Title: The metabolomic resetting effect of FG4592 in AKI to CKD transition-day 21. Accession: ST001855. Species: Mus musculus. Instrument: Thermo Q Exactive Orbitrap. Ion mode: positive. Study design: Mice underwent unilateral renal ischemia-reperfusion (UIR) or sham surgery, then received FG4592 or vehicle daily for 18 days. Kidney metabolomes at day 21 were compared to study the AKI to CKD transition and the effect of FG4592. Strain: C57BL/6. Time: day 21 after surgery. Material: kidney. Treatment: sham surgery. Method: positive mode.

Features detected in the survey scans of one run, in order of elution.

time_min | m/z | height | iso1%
10.70 | 171.1 | 2.7e6 | -
10.70 | 112.0 | 6.9e5 | -
10.70 | 153.1 | 5.9e5 | -
10.70 | 151.1 | 5.3e5 | 19
10.70 | 131.1 | 5.1e5 | -
10.70 | 976.2 | 2.6e5 | -
10.72 | 94.0 | 6.3e5 | -
10.72 | 153.0 | 5.8e5 | -
10.72 | 139.0 | 4.8e5 | 14
10.72 | 680.4 | 3.9e5 | -
10.72 | 316.3 | 3.1e5 | -
10.72 | 167.1 | 3.0e5 | -
10.72 | 125.1 | 2.5e5 | -
10.72 | 164.1 | 2.4e5 | -
10.72 | 976.3 | 2.3e5 | -
10.72 | 168.1 | 2.3e5 | -
10.75 | 349.2 | 3.2e6 | 21
10.75 | 116.1 | 2.0e6 | 14
10.75 | 144.1 | 1.3e6 | -
10.75 | 133.1 | 9.9e5 | -
10.75 | 158.1 | 5.4e5 | -
10.75 | 181.1 | 3.9e5 | -
10.75 | 119.1 | 3.5e5 | -
10.75 | 114.1 | 3.4e5 | -
10.75 | 878.7 | 2.9e5 | -
10.75 | 133.1 | 2.9e5 | -
10.75 | 186.1 | 2.7e5 | -
10.77 | 381.8 | 1.4e6 | -
10.77 | 379.8 | 1.2e6 | -
10.77 | 112.0 | 7.6e5 | -
10.77 | 89.5 | 5.0e5 | -
10.77 | 187.1 | 3.7e5 | -
10.77 | 174.1 | 3.0e5 | -
10.80 | 113.0 | 1.4e6 | -
10.80 | 171.1 | 6.6e5 | -
10.80 | 193.1 | 4.5e5 | -
10.80 | 139.1 | 2.9e5 | -
10.80 | 222.2 | 2.7e5 | -
10.82 | 166.1 | 1.3e6 | -
10.82 | 107.1 | 5.3e5 | -
